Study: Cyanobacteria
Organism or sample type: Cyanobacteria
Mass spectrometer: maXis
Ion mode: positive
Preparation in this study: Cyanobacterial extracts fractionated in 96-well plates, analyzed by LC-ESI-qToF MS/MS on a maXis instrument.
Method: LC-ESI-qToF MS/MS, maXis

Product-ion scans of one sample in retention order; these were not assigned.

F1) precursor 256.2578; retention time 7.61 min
Strong (25-100%): 102.102,123.080,139.960,153.072,170.072,218.928,223.180,228.936,240.268,247.089

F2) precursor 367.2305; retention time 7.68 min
Strong (25-100%): 116.056,156.140,172.115,172.136,185.010,244.158,303.141,325.212,365.234,365.265

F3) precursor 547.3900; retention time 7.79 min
Strong (25-100%): 293.177,311.188,312.193,329.201,545.367 | Weak (0-25%): 179.108,191.051,291.180,294.180,545.307

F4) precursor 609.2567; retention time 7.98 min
Strong (25-100%): 476.229,485.234,503.248,531.236,532.241,550.254,551.263,560.232,591.253,592.262

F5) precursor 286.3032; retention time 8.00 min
Strong (25-100%): 243.231,261.242 | Weak (0-25%): 60.064,135.120,157.142,201.186,207.205,240.142,244.239,276.699

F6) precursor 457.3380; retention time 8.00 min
Strong (25-100%): 209.031,219.105,227.062,235.117,277.116,286.204,338.746,407.751,416.238,455.300

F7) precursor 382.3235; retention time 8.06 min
Strong (25-100%): 322.309 | Weak (0-25%): 153.126,172.994,180.111,197.067,293.175,311.186,318.898,323.310,345.175

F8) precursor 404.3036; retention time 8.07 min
Strong (25-100%): 149.030,205.046,212.786,239.011,267.053,290.139,316.992,327.227,365.147,388.311

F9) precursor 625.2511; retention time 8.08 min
Strong (25-100%): 226.948,424.902,451.208,452.211,465.221,466.231,467.232,538.249,539.257,565.248

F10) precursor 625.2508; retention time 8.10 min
Strong (25-100%): 451.206,452.217,466.233,467.235,493.260,504.235,521.257,538.261,547.239,565.241

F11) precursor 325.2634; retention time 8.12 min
Strong (25-100%): 105.854,180.112,200.995,243.228,271.212,281.213,287.197,291.728,299.190,317.204

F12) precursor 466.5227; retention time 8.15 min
Strong (25-100%): 178.125,214.255,299.182,326.269,347.265,353.264,364.247,421.848,432.873,439.148

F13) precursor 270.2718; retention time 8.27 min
Strong (25-100%): 109.101,151.146,158.965,159.066,193.192,199.016,215.135,219.993,228.229,238.095

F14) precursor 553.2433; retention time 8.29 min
Strong (25-100%): 162.074,225.218,326.206,351.254,400.965,403.179,419.182,452.135,551.319,551.374

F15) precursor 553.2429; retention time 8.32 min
Strong (25-100%): 158.965,226.957,249.119,253.138,278.005,294.935,379.224,530.228,551.382,551.639

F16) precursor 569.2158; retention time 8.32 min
Strong (25-100%): 135.053,181.082,235.151,246.046,291.286,382.109,430.911,501.356,524.288,566.363

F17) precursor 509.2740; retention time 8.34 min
Strong (25-100%): 99.045,232.079,258.134,394.888,441.887,463.247,467.359,503.154,507.334,507.404

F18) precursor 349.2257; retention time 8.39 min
Strong (25-100%): 164.929,187.076,224.097,225.087,270.060,289.211,301.216,310.090,312.811,347.251

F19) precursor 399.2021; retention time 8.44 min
Strong (25-100%): 226.106,255.214,257.252,277.989,303.222,307.248,310.164,319.289,357.144,397.263

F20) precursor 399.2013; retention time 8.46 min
Strong (25-100%): 114.138,130.970,155.024,156.137,266.254,316.327,364.357,380.352,380.939,397.347

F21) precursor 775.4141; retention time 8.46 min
Strong (25-100%): 399.211 | Weak (0-25%): 156.136,226.952,400.213,401.208,402.207

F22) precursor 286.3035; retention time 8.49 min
Strong (25-100%): 117.095,189.172,201.074,220.934,226.960,251.120,267.183,268.160,269.305,284.299

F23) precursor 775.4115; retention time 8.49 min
Strong (25-100%): 399.210,400.210 | Weak (0-25%): 156.136,158.963,401.203,402.217,426.902,504.132,685.336,771.494

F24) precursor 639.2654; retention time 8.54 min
Strong (25-100%): 465.228,479.241,493.252,494.277,523.240,537.241,551.262,552.273,553.274,637.328

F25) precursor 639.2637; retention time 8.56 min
Strong (25-100%): 523.240,537.248,552.273,553.275,637.540 | Weak (0-25%): 226.951,465.232,479.242,530.258,547.218

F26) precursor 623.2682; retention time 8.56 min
Strong (25-100%): 477.230,487.206,515.240,531.236,532.238,549.248,550.254,559.232,560.238,591.262

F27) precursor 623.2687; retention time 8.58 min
Strong (25-100%): 485.229,503.247,515.241,521.252,531.239,549.250,550.252,559.230,591.260,592.262

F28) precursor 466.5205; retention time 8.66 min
Strong (25-100%): 128.979,243.296,294.172,319.217,335.235,337.199,350.135,393.180,429.697,464.120

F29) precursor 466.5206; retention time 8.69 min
Strong (25-100%): 167.123,210.099,215.256,237.073,294.141,309.101,413.347,422.344,422.852,464.308

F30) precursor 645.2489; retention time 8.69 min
Strong (25-100%): 301.213,349.196,537.225,538.231,539.226,571.238,607.422,643.418 | Weak (0-25%): 541.207,625.442
